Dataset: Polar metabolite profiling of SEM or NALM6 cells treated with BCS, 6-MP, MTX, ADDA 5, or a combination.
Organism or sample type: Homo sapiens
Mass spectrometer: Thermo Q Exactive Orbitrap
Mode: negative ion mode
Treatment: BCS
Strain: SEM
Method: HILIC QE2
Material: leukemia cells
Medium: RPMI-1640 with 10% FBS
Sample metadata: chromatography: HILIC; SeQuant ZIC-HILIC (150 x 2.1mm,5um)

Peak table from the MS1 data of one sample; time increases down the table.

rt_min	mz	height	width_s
11.17	587.980	3.1e5	9
11.17	306.052	2.7e5	18
11.17	278.057	2.3e5	22
11.17	352.041	2.3e5	21
11.17	307.067	2.1e5	15
11.17	105.758	2.0e5	25
11.17	452.983	1.7e5	9
11.19	534.970	5.1e5	19
11.20	135.026	1.8e6	16
11.20	437.019	1.4e6	41
11.20	264.474	9.2e5	12
11.20	209.020	8.8e5	16
11.20	135.025	7.5e5	15
11.20	78.959	6.8e5	13
11.20	157.013	5.3e5	47
11.20	350.042	4.1e5	41
11.20	281.464	3.1e5	10
11.20	439.985	2.9e5	14
11.20	308.051	2.0e5	16
11.20	422.787	1.9e5	6
11.20	206.936	1.7e5	12
11.22	415.037	1.7e6	17
11.22	363.069	6.5e5	30
11.22	99.009	6.4e5	10
11.22	427.026	3.7e5	16
11.22	458.040	3.2e5	16
11.22	199.171	3.1e5	55
11.22	346.057	2.6e5	24
11.22	233.155	2.2e5	18
11.22	138.039	2.1e5	15
11.25	135.039	6.0e5	19
11.25	281.052	2.4e5	11
11.26	378.037	3.3e5	28
11.27	351.038	1.4e6	43
11.27	379.033	1.3e6	29
11.27	402.996	1.0e6	14
11.27	134.990	8.1e5	7
11.27	135.074	7.0e5	4
11.27	266.052	2.9e5	13
11.27	190.037	1.7e5	47
11.29	438.022	2.2e5	23
11.29	362.052	1.8e5	15
11.29	334.042	3.8e5	13
11.29	303.036	3.0e5	21
11.29	104.036	2.8e5	12
11.29	176.021	2.4e5	12
11.29	135.021	2.3e5	6
11.29	527.067	1.8e5	19
11.29	536.069	1.7e5	6
11.32	319.044	5.8e5	19
11.32	380.065	2.2e5	15
11.32	135.041	1.9e5	18
11.34	291.084	3.8e5	33
11.34	317.016	3.5e5	12
11.36	368.009	1.1e6	12
11.37	335.074	7.1e5	12
11.37	363.038	3.8e5	20
11.37	309.047	3.5e5	12
11.39	357.970	8.8e5	15
11.39	241.012	8.0e5	12
11.39	158.011	5.5e5	16
11.39	114.021	4.2e5	15
11.39	100.040	3.7e5	82
11.39	157.027	2.9e5	12
11.39	333.057	2.0e5	13
11.39	369.012	1.8e5	13
11.39	259.023	1.7e5	11
11.42	115.005	1.2e6	19
11.42	88.040	6.7e5	13
11.44	372.004	2.1e5	16
11.44	201.053	1.0e6	13
11.44	261.949	9.8e5	15
11.44	228.997	7.9e5	47
11.44	135.073	5.2e5	16
11.44	391.033	2.7e5	28
11.49	459.001	3.1e5	28
11.51	341.073	8.8e5	13
11.52	94.981	2.6e6	19
11.52	117.021	7.6e5	7
11.54	135.026	4.8e5	12
11.54	362.997	1.8e5	14
11.57	421.043	1.1e6	25
11.57	96.960	8.1e5	32
11.57	303.084	7.6e5	13
11.57	285.073	7.3e5	10
11.57	451.074	3.5e5	16
11.57	88.004	3.4e5	88
11.57	154.976	2.6e5	15
11.57	144.032	2.0e5	43
11.57	214.017	2.0e5	37
11.59	206.031	9.5e5	18
11.59	99.009	5.4e5	10
11.59	237.026	4.2e5	22
11.59	184.987	4.0e5	18
11.59	350.054	2.1e5	17
11.61	334.011	1.1e6	12
11.61	368.977	1.6e5	12
11.61	128.000	2.4e6	40
11.61	257.982	1.5e6	3
11.61	88.988	9.5e5	24
11.61	402.012	3.1e5	15
11.61	78.959	2.9e5	19
11.61	138.987	2.5e5	12
11.64	404.028	1.8e6	22
11.64	188.021	6.6e5	39
11.64	72.993	3.9e5	16
11.64	246.991	2.1e5	9
11.64	365.018	2.1e5	12
11.66	263.022	5.4e5	11
11.66	488.051	4.0e5	19
11.66	149.010	7.7e5	12
11.66	359.074	5.1e5	18
11.66	403.032	4.8e5	24
11.66	334.023	4.0e5	10
11.66	235.047	3.5e5	15
11.66	360.058	1.9e5	18
11.69	254.980	3.0e5	15
11.69	219.063	1.9e5	10
11.69	397.062	1.9e5	21
11.71	335.074	5.0e5	12
11.71	293.050	2.2e5	28
11.71	265.057	1.7e5	12
11.74	134.990	2.4e5	13
11.76	343.031	1.8e5	16
11.76	100.988	6.6e5	4
11.76	179.021	2.4e5	13
11.76	333.047	1.7e5	18
11.76	134.049	1.7e5	25
11.78	337.022	4.3e5	7
11.79	424.042	2.3e6	9
11.79	406.044	8.1e5	13
11.79	99.009	5.1e5	214
11.79	440.999	3.9e5	10
11.79	365.037	3.7e5	13
11.79	165.033	2.4e5	10
11.79	381.049	2.4e5	16
11.79	285.025	2.4e5	15
11.79	405.048	2.2e5	15
11.79	353.054	2.1e5	12
11.79	417.053	2.0e5	9
11.81	94.981	2.7e6	21
11.81	96.960	1.3e6	7
11.81	439.035	4.3e5	10
11.81	168.982	3.4e5	10
11.81	367.051	2.9e5	12
11.81	517.997	2.1e5	25
11.84	409.099	9.6e5	18
11.84	267.036	9.6e5	13
11.84	313.004	6.9e5	31
11.84	578.961	6.6e5	21
11.84	409.044	5.2e5	39
11.84	348.058	3.6e5	19
11.84	381.079	2.6e5	19
11.84	193.036	2.4e5	12
11.84	312.008	2.0e5	26
11.84	485.060	1.8e5	9
11.86	87.009	2.1e6	18
11.86	362.085	1.3e6	13
11.86	423.058	3.7e5	15
11.86	279.036	2.9e5	12
11.86	572.123	1.8e5	8
11.88	284.990	2.0e5	23
11.89	424.055	1.1e6	18
11.89	441.050	1.1e6	10
11.89	443.014	9.2e5	15
11.89	383.064	2.3e5	10
11.89	191.038	2.1e5	13
11.89	651.077	2.0e5	8
11.89	737.998	1.8e5	12
11.91	345.058	1.7e5	19
11.91	96.960	1.6e6	6
11.91	211.035	4.5e5	13
11.93	242.031	7.1e5	12
11.94	306.015	2.3e6	10
11.94	304.996	1.6e6	10
11.94	263.022	1.1e6	10
11.94	201.053	7.4e5	18
11.94	304.000	4.3e5	10
11.94	235.027	4.2e5	15
11.94	165.035	4.1e5	10
11.94	611.147	2.3e5	15
11.94	173.027	2.0e5	13
11.94	539.002	1.7e5	12
11.96	233.012	4.6e5	13
11.96	617.155	2.7e5	12
11.96	328.980	2.1e5	21
11.96	133.016	1.3e6	45
11.96	89.991	1.2e6	15
11.96	336.058	8.0e5	16
11.96	245.011	5.5e5	10
11.96	90.992	4.7e5	16
11.96	89.010	2.8e5	7
11.96	200.954	2.7e5	10
11.96	273.006	2.5e5	12
11.96	277.018	2.3e5	14
11.96	161.028	2.3e5	13
11.99	322.972	1.2e6	12
11.99	128.970	7.9e5	13
11.99	305.063	5.4e5	13
11.99	292.068	5.3e5	18
11.99	290.948	5.2e5	10
11.99	132.996	4.2e5	13
11.99	588.076	3.9e5	13
11.99	340.982	3.6e5	13
11.99	278.015	3.4e5	17
11.99	221.939	3.1e5	12
11.99	202.942	3.1e5	12
11.99	309.016	2.4e5	10
11.99	204.981	2.4e5	10
11.99	262.025	2.3e5	11
11.99	270.992	2.2e5	18
11.99	215.057	2.0e5	19
12.01	418.960	4.7e5	12
12.01	296.026	3.5e5	19
12.01	300.914	2.1e5	9
12.01	226.933	3.3e5	9
12.01	154.949	3.2e5	10
12.01	149.956	2.5e5	10
12.01	304.012	1.8e5	15
12.01	289.001	1.7e5	15
12.03	364.053	1.7e6	15
12.04	299.916	3.9e5	8
12.04	110.971	3.7e5	18
12.04	219.063	2.2e5	10
12.06	103.004	3.6e5	49
12.06	210.973	2.3e5	15
12.06	200.966	2.1e5	16
12.06	321.008	2.1e5	18
12.06	452.083	1.9e5	12
12.09	88.991	3.1e5	9
12.11	96.960	2.4e6	4
12.14	261.073	2.0e5	10
12.16	145.016	1.5e6	56
12.16	113.026	1.7e5	22
12.18	594.927	2.2e5	11
12.21	235.010	8.0e5	12
12.21	231.015	2.5e5	17
12.23	304.982	2.8e5	16
12.24	320.063	3.0e5	24
12.24	392.904	2.6e5	17
12.26	504.930	1.2e6	15
12.26	194.929	6.4e5	15
12.26	442.018	5.6e5	17
12.26	402.996	5.5e5	15
12.26	186.006	4.9e5	17
12.26	362.085	4.4e5	15
12.26	142.016	3.1e5	20
12.29	251.962	5.7e5	15
12.29	118.943	3.1e5	38
12.31	492.933	1.7e5	17
12.31	174.042	2.2e5	14
12.31	415.956	1.9e5	17
12.31	98.956	1.8e5	23
12.34	124.018	1.7e6	15
12.34	123.010	1.1e6	15
12.34	216.910	4.2e5	24
12.34	365.037	3.1e5	18
12.34	440.050	3.1e5	11
12.34	318.047	2.1e5	17
12.34	316.031	1.6e5	15
12.36	305.063	2.4e5	12
12.36	216.016	1.6e6	17
12.36	125.026	7.9e5	17
12.36	290.968	4.8e5	14
12.36	438.034	1.8e5	12
12.36	333.047	1.8e5	35
12.39	244.047	4.4e5	13
12.41	191.021	2.0e6	27
12.48	310.989	2.2e5	17
12.49	163.026	2.2e6	15
12.51	423.024	2.5e6	3
12.51	425.039	1.8e6	3
12.51	257.982	9.1e5	3
12.51	422.027	5.6e5	3
12.51	407.028	5.4e5	3
12.51	422.039	4.9e5	3
12.51	391.033	3.3e5	6
12.51	304.997	3.2e5	5
12.51	307.012	3.0e5	3
12.51	404.029	2.5e5	3
12.51	364.991	2.1e5	21
12.51	351.039	1.8e5	3
12.51	379.034	1.8e5	3
12.51	338.989	1.3e6	21
12.51	604.071	3.8e5	12
12.56	251.470	4.4e5	15
12.58	481.978	1.3e6	18
12.59	503.946	3.5e5	16
12.59	201.041	2.3e5	18
12.59	477.101	1.7e5	13
12.61	449.058	2.7e5	15
12.61	359.026	2.3e5	14
12.61	219.015	2.1e5	15
12.61	369.000	1.7e5	17
12.64	382.063	5.9e5	13
12.64	421.063	3.7e5	18
12.64	344.978	2.4e5	12
12.66	381.049	1.0e6	14
12.66	247.010	4.9e5	13
12.66	136.995	3.2e5	7
12.66	453.089	2.4e5	26
12.66	248.042	1.8e5	6
12.68	380.053	2.6e5	14
12.69	306.986	2.7e6	3
12.69	135.031	2.0e6	23
12.69	257.981	1.8e6	3
12.69	108.005	1.4e6	7
12.69	96.960	1.3e6	10
12.69	458.903	3.5e5	24
12.69	274.057	2.5e5	16
12.69	492.932	1.9e5	4
12.69	276.988	1.8e5	3
12.69	260.993	1.8e5	3
12.71	337.042	3.9e5	19
12.71	363.038	3.6e5	20
12.71	360.058	2.6e5	15
12.71	291.036	2.2e5	15
12.71	140.037	2.2e5	19
12.71	165.021	2.0e5	398
12.73	402.047	1.1e6	12
12.74	94.981	2.6e6	53
12.74	154.998	6.3e5	18
12.74	153.991	4.8e5	10
12.74	154.003	4.4e5	19
12.74	243.063	3.8e5	11
12.74	166.016	3.0e5	15
12.74	261.073	2.4e5	9
12.74	130.034	2.2e5	12
12.74	93.035	1.8e5	351
12.74	137.037	1.8e5	396
12.76	335.063	1.1e6	80
12.76	110.992	2.5e6	18
12.76	326.061	5.5e5	13
12.76	390.068	4.5e5	13
12.76	287.052	3.4e5	12
12.76	330.047	2.6e5	13
12.76	167.990	2.6e5	16
12.76	88.004	2.4e5	351
12.76	184.026	2.2e5	15
12.76	96.004	2.1e5	15
12.76	424.028	1.8e5	9
12.76	146.047	1.8e5	18
12.79	108.005	2.1e6	6
12.79	135.988	9.3e5	19
12.79	136.995	8.6e5	13
12.79	124.996	7.9e5	16
12.79	98.490	1.7e5	9
12.79	331.031	1.7e5	21
12.81	151.995	2.0e6	16
12.81	319.031	7.4e5	15
12.81	107.992	6.3e5	16
12.81	418.963	3.4e5	12
12.81	139.995	3.3e5	15
12.81	267.072	2.6e5	15
12.81	125.008	2.6e5	16
12.81	372.058	2.0e5	12
12.81	94.996	1.8e5	9
12.84	197.995	1.2e6	19
12.84	198.060	8.1e5	16
12.84	138.987	6.9e5	19
12.84	168.985	6.8e5	18
12.84	219.969	5.1e5	18
12.84	108.993	4.5e5	18
12.84	154.048	3.1e5	18
12.84	287.041	2.9e5	16
12.84	154.007	2.5e5	15
12.84	123.996	2.4e5	12
12.84	422.088	1.8e5	12
12.84	460.901	1.7e5	22
12.86	461.058	1.3e6	15
12.86	388.945	1.6e5	32
12.86	169.993	1.2e6	41
12.86	153.992	4.0e5	9
12.86	91.022	4.0e5	339
12.86	214.986	3.6e5	17
12.86	259.046	2.9e5	15
12.86	215.978	2.1e5	20
12.89	339.057	4.1e5	16
12.89	462.061	2.8e5	14
12.89	251.041	2.5e5	14
12.89	123.995	1.8e5	5
12.91	172.026	6.3e5	45
12.91	349.042	3.1e5	14
12.94	197.916	3.3e5	9
12.94	236.998	2.7e5	30
12.96	226.019	3.6e5	30
13.01	236.933	1.9e5	22
13.04	427.054	3.2e5	20
13.04	304.031	1.8e5	14
13.04	516.966	1.7e5	23
13.09	135.031	8.9e5	6
13.09	138.966	4.0e5	27
13.13	256.956	7.6e5	21
13.13	221.031	2.0e5	16
13.17	337.042	1.2e6	14
13.19	135.031	8.2e5	12
13.19	87.009	6.8e5	185
13.19	278.980	2.0e5	15
13.24	521.984	1.8e6	16
13.24	543.952	8.7e5	17
